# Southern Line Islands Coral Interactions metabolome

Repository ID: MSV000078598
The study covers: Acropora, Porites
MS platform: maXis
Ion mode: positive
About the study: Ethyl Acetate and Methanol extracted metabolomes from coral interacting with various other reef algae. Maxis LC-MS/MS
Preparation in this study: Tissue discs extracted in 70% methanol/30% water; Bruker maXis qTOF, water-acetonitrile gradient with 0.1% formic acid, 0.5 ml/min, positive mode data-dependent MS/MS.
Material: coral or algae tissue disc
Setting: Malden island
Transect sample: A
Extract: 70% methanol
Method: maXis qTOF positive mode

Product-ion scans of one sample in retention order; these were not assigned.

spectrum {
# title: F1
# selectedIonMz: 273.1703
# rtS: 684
    108.0842|923
    123.0778|788
    135.0469|462
    138.0891|788
    147.0810|692
    149.1301|673
    151.1102|846
    178.1355|1000
    185.0901|827
    185.1191|519
    191.1446|692
    201.0943|808
    207.8705|769
    256.9115|346
    258.2243|692
    259.1270|673
}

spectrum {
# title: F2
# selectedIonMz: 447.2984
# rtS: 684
    107.9684|267
    111.0067|337
    124.9373|567
    176.0009|278
    178.9904|588
    223.1313|283
    235.1219|332
    259.0245|513
    335.1880|310
    348.3596|267
    358.2698|262
    361.6910|267
    388.2556|273
    429.2961|278
    430.2938|289
    445.2837|962
    445.3280|962
    445.3669|1000
}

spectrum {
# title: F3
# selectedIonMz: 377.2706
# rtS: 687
    123.0377|214
    127.0750|219
    137.0989|219
    149.0033|219
    179.0953|228
    181.0690|243
    194.1718|228
    237.1061|262
    277.1265|272
    293.1322|233
    307.1931|233
    316.1988|219
    317.2116|219
    319.1075|238
    319.1908|281
    370.0883|219
    375.2085|854
    375.2410|1000
}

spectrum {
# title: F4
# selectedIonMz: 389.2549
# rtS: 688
    163.0768|45
    168.1068|43
    185.9820|46
    193.0368|43
    215.1208|48
    218.2056|47
    219.1003|42
    225.1962|46
    235.0962|45
    245.1500|66
    296.3336|58
    299.1575|70
    331.1867|75
    333.1685|45
    333.1976|58
    386.3164|46
    387.2281|107
    389.2503|1000
}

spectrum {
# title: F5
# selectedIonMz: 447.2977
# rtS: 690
    81.9035|66
    121.0988|75
    158.9644|66
    235.1296|68
    247.0459|81
    277.1807|66
    344.2788|78
    349.2228|66
    359.2610|69
    382.2414|66
    389.3066|85
    400.2550|66
    409.2321|68
    445.2452|154
    445.2833|208
    445.3365|141
    445.3643|232
    447.2927|1000
}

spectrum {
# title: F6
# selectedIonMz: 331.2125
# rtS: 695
    119.0898|107
    132.9985|117
    162.0845|91
    209.1205|120
    234.0384|115
    240.2602|165
    261.0719|117
    268.1817|139
    268.2665|109
    274.7928|115
    275.1526|125
    289.1730|117
    312.1883|77
    313.1279|88
    329.0326|80
    329.1210|133
    329.1891|208
    331.2089|1000
}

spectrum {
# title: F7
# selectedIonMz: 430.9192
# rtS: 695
    90.9777|198
    108.0572|115
    129.0912|104
    158.9630|1000
    195.0968|108
    226.9524|254
    259.1364|108
    265.1494|104
    331.2530|101
    346.2158|127
    365.1549|125
    373.2397|165
    373.3199|111
    375.2053|136
    389.2335|111
    413.2915|106
    429.2181|101
    429.2564|146
}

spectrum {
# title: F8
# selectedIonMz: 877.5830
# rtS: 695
    193.0810|34
    211.1217|31
    213.1474|39
    214.2531|57
    215.0896|36
    215.1249|1000
    216.1286|165
    216.1963|30
    216.9207|33
    217.0761|57
    217.1028|282
    226.9502|53
    338.2189|36
    522.5916|43
    542.8568|36
    685.4381|35
    686.4446|41
    873.5601|38
}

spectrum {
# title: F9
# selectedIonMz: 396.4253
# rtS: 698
    94.0758|500
    116.1071|511
    123.0381|600
    140.1455|611
    179.0718|511
    180.9865|833
    186.9251|511
    189.0478|555
    193.0922|577
    209.1091|589
    284.2946|977
    285.3056|533
    306.1378|489
    307.1765|467
    345.3056|600
    358.1417|489
    378.4059|789
    394.2115|1000
}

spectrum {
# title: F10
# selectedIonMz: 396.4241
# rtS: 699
    112.1146|141
    130.1224|261
    137.0574|158
    137.0807|126
    163.1075|132
    163.1431|141
    238.1182|135
    256.1562|141
    261.0692|129
    284.2928|437
    288.1691|158
    299.3094|210
    305.1638|135
    312.3275|161
    313.3362|135
    326.3490|129
    329.1703|129
    396.4211|1000
}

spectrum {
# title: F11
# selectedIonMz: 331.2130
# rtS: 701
    123.1177|849
    124.0891|830
    132.9850|736
    153.8506|811
    165.1295|868
    205.0852|642
    219.1507|679
    219.1802|585
    245.1846|755
    255.1697|887
    263.1378|755
    273.1429|925
    274.1767|944
    287.0823|944
    288.1591|698
    297.1269|679
    329.2094|1000
    329.2643|604
}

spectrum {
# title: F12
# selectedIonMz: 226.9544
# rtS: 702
    108.9427|565
    114.0916|296
    133.1044|356
    147.0256|200
    171.1036|1000
    179.1306|322
    183.8685|43
    200.1051|461
    207.0280|287
    211.1173|270
    225.1390|296
}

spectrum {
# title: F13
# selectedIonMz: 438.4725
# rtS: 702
    112.1484|83
    123.0400|143
    165.0902|85
    233.9080|85
    235.2034|123
    265.1110|76
    284.2990|143
    290.0644|74
    302.2227|72
    369.1888|74
    379.3322|80
    435.3060|94
    436.2614|131
    436.3161|92
    436.4539|128
    436.5027|103
    436.7855|83
    438.4660|1000
}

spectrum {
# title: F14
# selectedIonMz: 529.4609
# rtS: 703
    158.9612|291
    181.0885|244
    189.0894|207
    193.0869|273
    198.0859|204
    207.1362|193
    226.9547|349
    359.2466|255
    374.3212|193
    401.3121|185
    473.2992|204
    526.2739|236
    526.3378|193
    526.6186|276
    527.3329|185
    527.3748|313
    527.4293|364
    529.4572|1000
}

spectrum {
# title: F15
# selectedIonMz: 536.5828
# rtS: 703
    107.0440|177
    219.1301|177
    255.2866|227
    256.2690|220
    261.1497|170
    270.3247|256
    284.2975|386
    351.2900|231
    365.1890|181
    482.5004|274
    482.5240|191
    495.2614|191
    532.4971|199
    533.3608|173
    533.5448|206
    534.3442|318
    534.5616|361
    536.5787|1000
}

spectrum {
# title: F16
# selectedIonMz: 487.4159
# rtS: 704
    106.0598|210
    111.8450|210
    129.0958|210
    218.9149|219
    250.9774|232
    273.1064|210
    335.1832|263
    359.8727|232
    367.2271|210
    377.1564|223
    421.2929|223
    443.3713|245
    454.7822|237
    484.7637|214
    485.2891|411
    485.3593|469
    485.3948|478
    487.4109|1000
}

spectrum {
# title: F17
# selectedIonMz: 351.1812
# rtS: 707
    95.0879|219
    107.0107|245
    116.0490|255
    121.0611|234
    121.1044|276
    123.0466|339
    158.9650|234
    179.1430|1000
    180.0609|245
    180.1490|229
    202.1876|307
    211.0935|229
    247.1292|234
    251.1156|224
    277.1432|286
    285.0818|245
    331.2236|224
    349.1874|745
}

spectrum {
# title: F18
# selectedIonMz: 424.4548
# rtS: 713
    107.0933|454
    155.1616|319
    172.1688|1000
    195.0997|454
    209.1583|337
    217.1251|307
    223.0945|417
    265.1398|288
    267.1269|276
    291.1575|442
    310.1522|276
    333.7392|307
    346.1716|282
    349.1999|301
    359.2801|313
    405.2230|294
    409.2193|264
    422.3289|362
}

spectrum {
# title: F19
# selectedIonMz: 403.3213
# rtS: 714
    98.9835|421
    111.0466|463
    163.1506|380
    193.0874|413
    207.1394|768
    215.1238|389
    235.1634|372
    275.1451|380
    291.1867|405
    313.1899|744
    317.1949|454
    317.2517|727
    322.2698|446
    343.1122|570
    345.1630|504
    401.2291|727
    401.2682|1000
    401.2946|496
}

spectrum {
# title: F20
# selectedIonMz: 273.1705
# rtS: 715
    103.0178|424
    103.9572|364
    107.0893|424
    109.0673|333
    119.0835|273
    123.0758|333
    127.0755|364
    135.0031|341
    151.1079|311
    168.0813|326
    176.1120|386
    179.1066|295
    184.1208|447
    191.1833|371
    205.0482|280
    256.2678|288
    271.1529|341
    273.1677|1000
}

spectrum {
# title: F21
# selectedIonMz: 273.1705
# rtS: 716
    88.0091|50
    111.0443|471
    122.1058|227
    123.0821|277
    159.0831|361
    159.1635|118
    168.0860|286
    171.0821|361
    173.1030|395
    177.1246|479
    184.1164|361
    199.0895|294
    212.1446|462
    231.1909|328
    232.2149|185
    256.1556|319
    273.1676|1000
}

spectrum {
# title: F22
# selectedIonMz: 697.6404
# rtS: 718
    163.0726|171
    193.0808|213
    226.9512|1000
    245.1683|166
    271.1524|163
    275.1193|160
    357.0797|144
    362.9295|367
    369.7174|166
    405.2344|149
    420.8757|213
    430.9040|193
    431.2654|163
    537.4304|174
    607.4157|146
    627.5808|163
    695.4370|290
    697.6395|630
}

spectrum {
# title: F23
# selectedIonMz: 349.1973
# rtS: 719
    125.0713|396
    149.1184|425
    194.0815|462
    203.1039|519
    231.1345|406
    234.1368|472
    235.0910|349
    249.1510|349
    261.1470|330
    261.1856|490
    273.1389|434
    281.0950|358
    292.1568|330
    318.2142|453
    327.9337|472
    331.1819|462
    347.1454|415
    347.1984|1000
}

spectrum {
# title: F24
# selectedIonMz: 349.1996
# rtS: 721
    131.0437|564
    151.0397|603
    167.0587|603
    167.8442|615
    180.0805|577
    181.0855|577
    233.1540|615
    235.1376|667
    263.1932|654
    277.1313|577
    289.1571|628
    291.1583|987
    293.1256|692
    302.1090|679
    303.1859|615
    323.1718|667
    347.1926|1000
    347.2518|897
}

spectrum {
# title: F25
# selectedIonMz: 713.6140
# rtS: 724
    181.0820|709
    194.0949|527
    226.9504|882
    305.1744|464
    361.2714|754
    362.9644|482
    373.2169|573
    386.2792|536
    461.3554|491
    465.3354|482
    501.4522|664
    615.5762|509
    634.4301|482
    671.4080|555
    710.6144|864
    711.4688|518
    711.4798|609
    711.6204|1000
}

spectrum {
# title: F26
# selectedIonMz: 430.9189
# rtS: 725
    111.0864|82
    158.9641|924
    193.0866|79
    217.0546|76
    219.1041|79
    219.8669|76
    226.9502|1000
    227.9552|117
    291.1938|91
    293.1670|104
    295.1142|81
    346.3307|82
    359.0046|85
    361.2686|81
    396.7221|81
    428.2363|76
    429.2525|242
    429.2922|154
}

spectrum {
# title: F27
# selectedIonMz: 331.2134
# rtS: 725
    113.0669|943
    117.0677|904
    125.0596|808
    131.9585|577
    138.0283|827
    139.1107|904
    177.0480|961
    190.1305|827
    197.1176|884
    205.0906|847
    234.9009|847
    250.1141|923
    261.1460|673
    273.1030|711
    273.1704|1000
    275.1196|731
    313.1773|847
    315.1245|1000
}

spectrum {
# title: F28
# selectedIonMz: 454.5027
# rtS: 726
    175.0724|120
    215.1322|163
    226.2484|189
    254.2831|278
    256.2574|174
    312.3163|111
    327.1108|130
    339.1379|115
    347.8208|115
    369.2315|109
    385.2645|137
    401.9596|120
    409.1179|111
    436.4902|165
    437.4941|152
    452.2596|124
    452.4805|293
    454.4960|1000
}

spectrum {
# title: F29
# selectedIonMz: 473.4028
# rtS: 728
    116.0504|531
    127.1137|490
    136.0830|480
    172.1123|490
    173.1177|531
    181.0833|490
    194.0895|480
    215.0746|500
    287.1264|521
    292.2959|480
    321.2137|480
    331.1887|510
    360.1301|480
    415.2753|674
    417.2621|714
    471.2780|1000
    471.3168|888
    471.3939|633
}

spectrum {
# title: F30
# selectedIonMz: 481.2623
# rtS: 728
    134.1052|342
    221.1175|436
    235.1358|678
    247.1552|342
    249.1838|356
    251.1324|342
    256.2870|342
    277.1494|543
    286.3041|356
    291.2352|550
    295.1400|517
    307.2224|423
    308.1545|396
    347.1802|356
    451.2484|564
    451.2603|510
    479.2734|523
    481.2615|1000
}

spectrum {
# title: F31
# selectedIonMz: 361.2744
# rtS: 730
    99.1225|600
    145.8843|478
    158.9637|1000
    213.1644|533
    215.0691|567
    221.1002|500
    225.1075|489
    227.0317|478
    228.9520|467
    235.0941|578
    258.0525|522
    264.1690|489
    293.1715|467
    301.1780|866
    313.2032|489
    336.2029|622
    359.2605|500
    361.2693|511
}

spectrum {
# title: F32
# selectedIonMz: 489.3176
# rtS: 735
    224.1320|182
    226.9514|292
    289.1628|193
    307.1982|189
    309.1829|219
    321.2404|200
    344.2127|182
    403.3074|189
    421.2493|311
    426.3231|215
    429.3360|200
    433.2932|204
    443.3915|189
    445.2668|574
    486.5049|337
    487.2612|244
    487.4078|1000
    487.5137|226
}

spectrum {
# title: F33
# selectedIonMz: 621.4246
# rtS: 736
    189.0565|222
    191.1365|130
    216.9236|176
    226.9545|260
    254.2862|286
    282.3165|286
    305.2160|132
    307.1228|141
    361.2070|121
    520.5755|185
    521.3814|178
    522.5955|128
    604.6686|121
    617.3861|119
    618.4611|130
    619.3495|152
    619.4041|295
    621.4187|1000
}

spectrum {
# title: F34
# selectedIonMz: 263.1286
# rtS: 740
    147.0934|735
    172.8470|122
    181.0887|531
    190.9854|673
    204.1431|1000
    219.8512|735
    219.8852|347
    223.0961|694
    239.8631|367
    241.0204|816
    248.1325|877
    261.1081|551
    263.1317|898
}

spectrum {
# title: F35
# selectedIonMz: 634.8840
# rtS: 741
    123.0486|49
    155.0678|45
    158.9636|186
    180.0804|45
    193.0851|48
    226.9520|1000
    227.9607|127
    296.9979|45
    335.1815|46
    339.1504|84
    362.9251|69
    363.9287|52
    503.4561|46
    593.2716|47
    631.3999|57
    631.4451|86
    632.3573|45
    632.4722|92
}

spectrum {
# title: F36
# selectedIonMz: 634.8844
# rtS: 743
    130.1632|54
    158.9628|153
    177.0905|50
    226.9515|1000
    227.9531|93
    249.1238|56
    253.1248|52
    261.7867|57
    295.1060|52
    307.1592|58
    361.3165|56
    362.9213|155
    430.9033|54
    447.3302|52
    498.9257|53
    522.2767|53
    631.4535|80
    633.2951|64
}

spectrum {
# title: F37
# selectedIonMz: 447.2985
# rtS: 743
    124.0646|60
    151.1494|66
    163.0719|59
    174.9385|62
    193.0812|89
    195.1109|63
    219.1093|59
    245.0788|59
    273.1657|78
    346.1940|77
    387.2865|72
    391.2088|77
    392.2042|60
    445.2352|76
    445.2740|167
    445.3294|262
    445.3646|186
    447.2939|1000
}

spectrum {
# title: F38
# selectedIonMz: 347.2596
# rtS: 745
    123.0754|746
    171.1084|891
    193.0728|764
    197.9849|764
    205.0822|818
    213.1201|764
    220.0471|818
    229.1169|818
    233.1007|764
    235.1146|836
    241.2733|891
    244.1694|800
    261.1751|800
    291.1566|746
    313.1352|746
    345.2035|854
    345.2330|1000
    347.2579|891
}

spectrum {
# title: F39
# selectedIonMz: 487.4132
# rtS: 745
    123.0447|137
    216.9209|206
    261.1494|140
    277.1439|137
    295.1558|184
    317.1925|137
    362.1795|151
    397.1743|143
    417.2482|146
    419.2408|154
    429.2515|154
    473.3895|159
    485.2674|206
    485.2873|203
    485.3584|283
    485.3905|181
    485.8072|159
    487.4097|1000
}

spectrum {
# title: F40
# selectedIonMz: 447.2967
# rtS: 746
    124.0515|60
    158.9635|123
    174.9414|81
    178.9854|74
    219.1421|61
    234.1213|60
    238.1461|91
    289.1602|92
    333.1475|66
    359.2461|98
    387.3325|61
    403.2751|60
    444.3571|92
    445.2563|175
    445.2918|256
    445.3258|349
    445.3643|274
    447.2929|1000
}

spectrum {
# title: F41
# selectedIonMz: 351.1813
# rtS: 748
    133.1113|243
    145.1013|243
    155.1098|355
    173.0537|249
    197.1067|213
    237.1586|290
    263.1508|260
    273.1495|231
    275.1796|266
    281.0978|237
    282.1599|278
    291.1598|243
    293.1354|343
    294.1873|249
    295.1405|249
    296.1672|237
    349.1867|1000
    351.1844|284
}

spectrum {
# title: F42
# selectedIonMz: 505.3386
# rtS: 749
    171.0616|50
    189.0482|51
    247.1643|56
    279.1705|51
    284.3001|73
    333.2741|71
    390.1573|57
    391.2983|51
    415.3937|76
    417.3381|70
    429.2558|76
    437.2164|96
    447.2840|52
    502.4269|69
    503.3040|103
    503.3784|71
    503.4094|110
    505.3331|1000
}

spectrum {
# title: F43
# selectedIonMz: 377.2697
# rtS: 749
    109.1005|235
    123.0536|240
    177.1594|271
    191.0732|245
    195.0618|275
    237.1118|286
    249.1137|388
    253.0977|250
    263.1732|296
    275.1166|271
    277.1492|240
    278.1621|281
    281.1643|235
    291.2031|357
    305.1964|250
    307.1837|235
    344.1455|250
    375.2402|1000
}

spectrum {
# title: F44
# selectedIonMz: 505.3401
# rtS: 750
    195.0996|380
    221.0874|315
    251.1254|406
    260.0246|299
    282.1426|310
    284.2896|299
    319.1864|358
    436.2956|299
    437.2415|353
    443.3481|518
    447.3128|487
    485.3918|337
    502.3933|626
    502.4258|321
    503.2299|401
    503.3247|1000
    503.3947|674
    503.4384|444
}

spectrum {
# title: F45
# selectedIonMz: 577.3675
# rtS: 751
    177.0877|292
    179.0649|371
    256.2624|312
    263.1262|277
    266.1550|277
    277.1726|371
    335.2132|277
    373.2353|282
    377.2744|337
    492.5540|490
    521.6213|297
    531.3484|272
    557.4166|327
    562.6211|342
    574.5457|287
    575.3781|911
    575.4318|1000
    575.5425|267
}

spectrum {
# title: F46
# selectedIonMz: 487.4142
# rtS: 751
    130.1585|175
    158.9650|238
    203.0605|157
    213.1188|187
    215.1265|184
    226.9514|169
    243.0509|163
    314.1324|157
    377.2875|160
    423.2190|175
    427.3208|259
    429.4037|166
    485.2804|205
    485.3156|319
    485.3370|160
    485.3544|256
    485.3961|464
    487.4077|1000
}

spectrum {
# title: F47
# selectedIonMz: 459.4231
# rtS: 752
    111.0045|614
    195.0578|580
    199.8907|659
    207.0246|580
    235.1266|1000
    259.1138|580
    277.1468|580
    283.1497|591
    307.1412|647
    331.1768|591
    389.2557|671
    389.2822|602
    393.2715|659
    399.2885|625
    415.2452|829
    457.2180|875
    457.3034|795
    457.3232|614
}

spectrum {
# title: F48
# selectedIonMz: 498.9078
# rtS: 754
    113.1303|90
    158.9650|1000
    219.0942|95
    226.9517|412
    245.0811|95
    254.2915|214
    268.3043|179
    282.3063|97
    363.2061|95
    413.3762|99
    457.2747|95
    478.5335|132
    495.5675|258
    495.8288|113
    496.2677|105
    496.3293|265
    496.5449|460
    496.8239|279
}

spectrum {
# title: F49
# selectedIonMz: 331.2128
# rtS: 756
    110.1024|86
    132.9832|70
    134.0954|92
    171.1106|100
    188.1320|76
    193.0835|70
    205.1045|68
    240.2721|109
    243.1995|105
    247.0197|76
    252.7646|72
    277.1035|74
    281.0534|78
    288.7835|84
    311.8046|76
    329.1223|82
    329.1982|105
    331.2081|1000
}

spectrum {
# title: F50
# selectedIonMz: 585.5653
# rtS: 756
    176.9762|95
    226.9526|104
    254.2798|135
    271.9853|98
    315.1801|102
    361.2248|97
    403.3253|100
    449.2590|97
    457.3909|133
    515.4509|98
    582.3825|144
    582.6131|97
    583.2972|113
    583.3917|178
    583.4425|102
    583.4749|220
    583.5372|386
    585.5587|1000
}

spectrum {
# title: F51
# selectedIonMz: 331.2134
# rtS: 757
    116.0083|593
    123.0816|746
    127.1088|627
    167.1120|661
    195.8675|898
    203.0206|593
    240.2661|559
    261.1333|627
    271.1524|644
    272.1070|882
    285.1659|712
    287.0613|865
    301.0811|1000
    311.1479|644
    315.1843|678
    329.1298|559
    329.1645|915
    329.1903|882
}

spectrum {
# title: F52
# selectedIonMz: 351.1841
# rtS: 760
    90.9763|293
    121.0985|228
    123.0358|305
    133.0260|299
    143.0465|323
    155.0673|311
    181.0801|275
    207.0991|245
    217.0458|240
    220.1030|251
    266.0089|293
    278.1650|263
    289.1391|258
    291.1461|228
    293.1396|305
    336.2050|245
    349.1874|1000
    349.2703|234
}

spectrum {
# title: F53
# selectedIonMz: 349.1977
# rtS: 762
    123.0403|295
    140.0678|310
    187.0965|426
    191.0648|310
    193.0839|295
    195.0608|287
    205.1078|295
    220.1386|364
    221.1201|357
    222.1275|333
    251.1256|349
    256.2611|326
    257.1300|411
    259.1729|411
    287.1596|419
    293.1705|411
    347.1277|450
    347.1971|1000
}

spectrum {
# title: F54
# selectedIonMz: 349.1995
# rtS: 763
    111.0465|642
    116.0578|627
    125.0174|597
    133.0192|597
    165.0858|642
    167.0247|597
    184.1219|612
    195.1052|612
    219.1062|671
    228.0907|731
    259.1493|866
    272.1631|656
    289.1393|1000
    292.1761|671
    301.1851|761
    329.2060|612
    347.2178|955
    347.2623|1000
}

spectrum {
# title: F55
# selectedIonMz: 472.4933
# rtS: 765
    109.1024|340
    123.0373|327
    167.0734|320
    172.1157|1000
    203.1057|314
    219.1196|314
    227.1325|320
    241.0040|353
    251.1284|314
    289.2168|320
    377.3143|353
    387.2332|438
    401.2857|353
    405.3106|379
    429.3498|392
    469.5334|503
    470.4978|464
    470.7476|366
}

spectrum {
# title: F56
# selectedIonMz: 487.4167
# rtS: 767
    123.0469|529
    153.0491|755
    184.0977|500
    187.0992|529
    216.1555|559
    218.9216|510
    223.1045|539
    225.1097|510
    255.1599|863
    275.1660|500
    275.2023|559
    371.2104|510
    419.3192|608
    421.2236|569
    429.2799|628
    455.5082|549
    485.3131|765
    485.3878|1000
}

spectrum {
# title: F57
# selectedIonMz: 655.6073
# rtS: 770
    147.0427|73
    147.1054|64
    158.9607|64
    226.9483|237
    294.9596|71
    298.3121|68
    347.1544|80
    347.1804|64
    377.2770|74
    413.3170|66
    455.2347|90
    475.2501|69
    501.4215|85
    513.4521|65
    653.4238|125
    653.5148|66
    653.5706|118
    655.6001|1000
}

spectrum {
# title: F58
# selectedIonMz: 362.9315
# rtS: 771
    56.0287|125
    158.9637|918
    179.1068|123
    181.0863|123
    221.1084|135
    226.9524|255
    235.1262|111
    245.1596|117
    263.1260|109
    275.1695|119
    295.2121|121
    303.1647|158
    360.1920|150
    360.2610|154
    361.1608|236
    361.1722|197
    361.2290|571
    361.2697|1000
}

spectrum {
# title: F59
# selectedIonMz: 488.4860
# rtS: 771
    183.1054|343
    277.1805|440
    289.1586|357
    301.1729|398
    321.1991|461
    347.1798|357
    373.2397|384
    387.2654|406
    399.2460|357
    403.3198|350
    417.3198|350
    423.3303|370
    429.3331|391
    443.3696|461
    485.4023|406
    486.2923|615
    486.3231|650
    486.4022|1000
}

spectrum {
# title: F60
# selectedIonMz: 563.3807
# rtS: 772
    158.9633|354
    226.9517|1000
    227.9557|164
    269.1478|90
    294.1735|97
    335.1663|86
    337.2063|86
    405.2594|93
    407.2130|91
    432.3459|88
    560.4119|121
    560.5078|143
    560.5422|93
    561.3411|321
    561.3646|205
    561.4057|243
    561.4459|276
    563.3763|769
}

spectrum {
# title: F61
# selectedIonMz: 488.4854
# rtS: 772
    83.9463|583
    137.0534|510
    158.9613|906
    179.0648|781
    226.9531|656
    233.1182|542
    293.1551|510
    320.2205|573
    377.1469|521
    401.3111|573
    401.3423|750
    403.3292|573
    404.2964|531
    415.3603|552
    429.3255|531
    468.2616|542
    485.2848|813
    488.4801|1000
}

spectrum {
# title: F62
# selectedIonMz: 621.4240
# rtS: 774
    123.0830|187
    216.9238|223
    226.9520|253
    254.2883|248
    275.0885|182
    282.3125|273
    463.2793|220
    493.5540|174
    508.5435|306
    509.5543|179
    520.5803|251
    521.5836|204
    618.4922|220
    619.3676|322
    619.4058|386
    619.4724|369
    619.4792|229
    621.4222|1000
}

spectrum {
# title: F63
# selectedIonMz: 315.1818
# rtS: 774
    102.1254|741
    102.9779|1000
    113.0592|672
    123.0433|724
    132.9811|534
    135.0547|896
    147.0891|655
    164.1064|431
    185.1238|793
    186.1189|586
    190.8639|86
    218.1924|879
    226.1036|534
    230.2465|672
    250.1882|672
    260.1228|172
    273.1772|552
    313.1970|483
}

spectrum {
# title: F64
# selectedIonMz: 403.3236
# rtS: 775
    108.0800|180
    233.1107|335
    235.1328|201
    247.1702|172
    255.1578|331
    257.1251|176
    287.1493|176
    289.2035|184
    305.1390|184
    315.2022|197
    317.1996|213
    317.2479|314
    345.1538|176
    345.1888|188
    385.2208|197
    401.2030|226
    401.3119|213
    403.3217|1000
}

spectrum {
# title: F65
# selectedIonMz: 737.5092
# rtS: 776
    158.9636|225
    226.9507|821
    228.9481|155
    235.1312|222
    253.1449|179
    287.1594|167
    303.2021|167
    337.1144|149
    363.2216|143
    396.1197|155
    487.4401|155
    491.1073|146
    530.5368|210
    608.3929|240
    708.4699|164
    735.4805|252
    735.6276|198
    737.5012|1000
}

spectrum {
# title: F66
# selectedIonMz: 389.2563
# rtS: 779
    103.9534|48
    107.0834|50
    109.1050|45
    123.0457|54
    123.1136|45
    168.1139|54
    179.1124|48
    188.7999|56
    235.1277|46
    262.1501|46
    319.1797|47
    323.1756|48
    333.2789|49
    361.4161|58
    387.1588|50
    387.1865|85
    387.2427|60
    389.2521|1000
}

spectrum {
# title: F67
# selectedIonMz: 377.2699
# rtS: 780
    98.0652|251
    151.0716|246
    161.0960|230
    173.0201|251
    203.0273|225
    209.0869|235
    222.1165|235
    239.1581|230
    259.1279|225
    263.2128|225
    277.2078|267
    291.2255|289
    307.1497|235
    315.1903|225
    318.2072|310
    359.2591|225
    361.1683|294
    375.2387|1000
}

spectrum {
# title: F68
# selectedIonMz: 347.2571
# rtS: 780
    97.0273|666
    97.0665|666
    118.9774|666
    161.1288|606
    177.1706|622
    205.0829|561
    221.1150|682
    240.2581|561
    253.1111|606
    255.2085|757
    260.1766|622
    273.1699|546
    279.1431|819
    289.0998|576
    291.1556|757
    316.1655|561
    345.1955|1000
    345.2276|863
}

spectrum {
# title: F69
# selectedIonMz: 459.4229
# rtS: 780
    117.0897|311
    123.0394|371
    200.2041|411
    203.0784|358
    233.1299|311
    279.1530|358
    316.1301|358
    329.1857|556
    333.1966|344
    347.1957|318
    357.1418|351
    389.2609|364
    401.2659|483
    443.3535|437
    457.2915|503
    457.3289|503
    457.3766|1000
    457.7300|351
}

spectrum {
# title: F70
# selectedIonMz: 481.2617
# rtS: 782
    109.1033|333
    123.0544|422
    138.0714|367
    161.1294|333
    208.9473|320
    225.1411|354
    236.2070|320
    242.2529|367
    253.1436|320
    256.2546|320
    274.1882|361
    284.2896|340
    285.1146|483
    309.1667|517
    478.3162|463
    479.2880|428
    479.3372|694
    481.2673|1000
}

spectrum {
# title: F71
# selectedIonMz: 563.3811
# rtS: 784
    158.9643|218
    169.1669|90
    181.0378|89
    226.9506|1000
    251.1186|115
    254.2838|87
    263.2383|93
    284.2916|166
    291.1586|92
    319.1305|110
    403.3072|98
    523.2061|97
    560.4241|89
    561.3521|174
    561.4167|259
    561.4354|102
    561.4462|177
    563.3763|774
}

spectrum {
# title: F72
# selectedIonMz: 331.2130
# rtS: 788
    149.0959|151
    181.0800|224
    204.1396|159
    233.0923|241
    236.1348|60
    240.2693|56
    263.1211|112
    269.2648|112
    271.0804|30
    273.1291|181
    291.1223|134
    296.3583|138
    329.1805|181
    331.2103|1000
}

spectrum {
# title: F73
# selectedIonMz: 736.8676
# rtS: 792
    158.9624|360
    194.9996|292
    207.0220|263
    226.9499|1000
    227.9531|263
    242.9302|292
    251.0562|274
    347.1425|303
    359.1405|269
    362.9213|634
    365.1171|309
    394.8573|337
    430.9138|600
    492.3168|280
    498.8996|428
    522.5883|274
    702.8539|286
    735.3314|280
}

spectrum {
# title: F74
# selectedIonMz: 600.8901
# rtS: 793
    140.0678|202
    158.8550|197
    158.9652|259
    170.9184|189
    197.1204|197
    226.9507|1000
    242.9208|193
    269.0887|211
    281.1346|237
    294.9423|215
    294.9726|241
    341.1537|215
    362.9196|193
    377.2452|206
    395.1028|285
    430.9191|307
    532.3357|193
    598.8872|219
}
